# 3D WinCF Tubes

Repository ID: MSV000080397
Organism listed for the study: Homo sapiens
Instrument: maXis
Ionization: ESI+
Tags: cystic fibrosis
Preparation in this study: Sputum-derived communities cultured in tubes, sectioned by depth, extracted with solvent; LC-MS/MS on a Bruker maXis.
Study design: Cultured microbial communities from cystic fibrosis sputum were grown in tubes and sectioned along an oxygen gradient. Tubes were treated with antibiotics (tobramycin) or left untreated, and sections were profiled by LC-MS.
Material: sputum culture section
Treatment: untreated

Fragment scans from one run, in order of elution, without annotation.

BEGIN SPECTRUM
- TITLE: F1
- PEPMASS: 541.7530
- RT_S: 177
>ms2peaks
116.0687:0.19
126.0542:0.48
127.0584:0.16
138.0528:0.75
155.0805:0.15
168.0624:0.33
186.0720:0.34
199.1063:0.32
200.1092:0.31
204.0849:0.97
211.1436:0.18
217.1170:0.19
296.1553:0.18
314.1693:1.00
366.1357:0.18
456.2070:0.16
457.2162:0.24
514.2850:0.23
END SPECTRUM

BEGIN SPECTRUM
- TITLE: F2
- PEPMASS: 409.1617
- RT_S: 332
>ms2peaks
97.1003:0.18
107.0862:0.12
134.8561:0.15
135.1125:0.10
136.0708:0.13
154.0848:0.15
162.0873:0.10
192.1817:0.12
205.1943:0.14
236.9610:0.13
275.2098:0.14
277.2086:0.13
289.1168:0.13
299.1943:0.11
329.1965:0.11
350.2769:0.13
355.2163:0.14
409.1629:1.00
END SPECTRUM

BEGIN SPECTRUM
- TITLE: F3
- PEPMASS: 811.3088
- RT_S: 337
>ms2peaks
166.0621:0.07
184.0788:0.07
237.7389:0.07
325.1872:0.09
337.1025:0.07
399.8232:0.08
425.1343:1.00
426.1371:0.32
427.1335:0.28
469.8460:0.07
483.1937:0.07
573.7578:0.07
604.6757:0.08
611.0471:0.08
689.0067:0.07
704.9658:0.07
738.7123:0.07
772.2308:0.08
END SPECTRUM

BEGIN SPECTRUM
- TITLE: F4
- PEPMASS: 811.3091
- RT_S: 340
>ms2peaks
184.0714:0.05
229.1288:0.03
247.0543:0.02
249.1208:0.04
258.1400:0.02
290.1314:0.03
295.2633:0.03
389.1631:0.03
394.7476:0.03
409.1623:0.04
425.1347:1.00
425.2980:0.03
426.1397:0.31
427.1346:0.19
428.1405:0.04
551.0034:0.04
577.0718:0.02
745.9482:0.03
END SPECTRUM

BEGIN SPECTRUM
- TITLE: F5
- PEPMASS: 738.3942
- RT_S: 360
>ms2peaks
120.9625:0.10
132.9881:0.10
133.1005:0.11
140.0626:0.12
252.8495:0.11
328.0973:0.11
352.2079:1.00
353.2139:0.41
356.2435:0.11
397.1961:0.11
409.1726:0.25
410.9819:0.10
432.0725:0.11
437.1924:0.14
453.1906:0.11
463.0112:0.10
581.1522:0.10
649.3735:0.10
END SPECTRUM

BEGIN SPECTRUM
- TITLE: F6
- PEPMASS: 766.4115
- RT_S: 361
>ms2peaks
283.2919:0.06
340.1022:0.07
352.2062:0.16
353.2112:0.09
409.1715:0.07
410.1765:0.09
432.4200:0.06
435.9865:0.06
436.7215:0.07
437.0913:0.06
437.1928:1.00
437.2529:0.13
438.1958:0.27
439.1951:0.21
507.2439:0.06
567.2010:0.06
577.5200:0.10
645.3782:0.06
END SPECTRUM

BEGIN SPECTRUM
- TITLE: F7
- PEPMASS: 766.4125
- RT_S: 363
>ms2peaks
140.0699:0.07
207.2055:0.08
216.1682:0.07
229.1562:0.08
248.1588:0.07
299.0572:0.08
313.2686:0.07
352.2212:0.11
402.2203:0.06
437.1941:1.00
438.1973:0.27
439.1999:0.10
510.2440:0.06
542.1188:0.07
575.1260:0.06
748.8623:0.06
749.0364:0.07
763.5067:0.07
END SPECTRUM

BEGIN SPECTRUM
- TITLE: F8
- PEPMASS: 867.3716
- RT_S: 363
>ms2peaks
216.1243:0.03
289.1913:0.04
294.3661:0.04
320.3201:0.03
324.0953:0.03
347.1851:0.03
401.0968:0.03
406.1889:0.03
434.1211:0.03
437.1952:0.12
453.1680:1.00
453.8484:0.03
454.1736:0.32
455.1738:0.14
471.1004:0.03
530.1424:0.03
711.3466:0.03
821.1308:0.03
END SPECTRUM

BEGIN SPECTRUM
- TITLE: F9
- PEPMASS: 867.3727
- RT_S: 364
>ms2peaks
166.0570:0.02
248.1272:0.03
269.0090:0.02
329.9833:0.03
349.0057:0.02
409.1786:0.03
416.0025:0.02
437.1921:0.11
438.2059:0.03
453.1093:0.02
453.1668:1.00
453.2974:0.02
453.9536:0.02
454.1676:0.35
455.1689:0.18
457.1852:0.03
521.1451:0.02
573.4722:0.02
END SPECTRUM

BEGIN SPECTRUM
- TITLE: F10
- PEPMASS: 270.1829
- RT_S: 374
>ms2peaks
53.0438:0.20
132.0818:0.18
158.0557:0.14
159.0624:0.70
159.1046:0.14
168.0722:0.24
172.0731:0.81
173.0823:0.14
183.0659:0.26
184.0731:1.00
184.1026:0.13
185.0794:0.37
185.1023:0.18
186.0885:0.38
200.0991:0.13
201.0845:0.13
215.1324:0.15
270.1845:0.37
END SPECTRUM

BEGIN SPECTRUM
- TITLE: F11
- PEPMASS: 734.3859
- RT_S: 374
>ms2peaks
117.0895:0.15
123.1102:0.15
184.0688:0.26
198.8805:0.13
219.0768:0.14
226.0369:0.13
233.1733:0.28
318.3089:0.13
320.1816:0.15
325.2875:0.12
350.2358:0.16
404.2234:0.16
437.1907:1.00
438.1966:0.23
439.1966:0.13
590.5780:0.12
591.5255:0.21
699.3663:0.15
END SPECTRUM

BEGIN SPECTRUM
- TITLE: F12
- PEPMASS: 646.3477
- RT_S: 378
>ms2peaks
85.0230:0.16
111.0452:0.16
135.0084:0.17
231.1223:0.16
314.3248:0.17
315.1042:1.00
316.1077:0.29
333.1181:0.36
351.7333:0.18
353.2295:0.88
354.2326:0.17
357.1861:0.21
446.1144:0.16
475.2171:0.44
499.2882:0.76
500.2974:0.19
503.2481:0.21
646.3463:0.64
END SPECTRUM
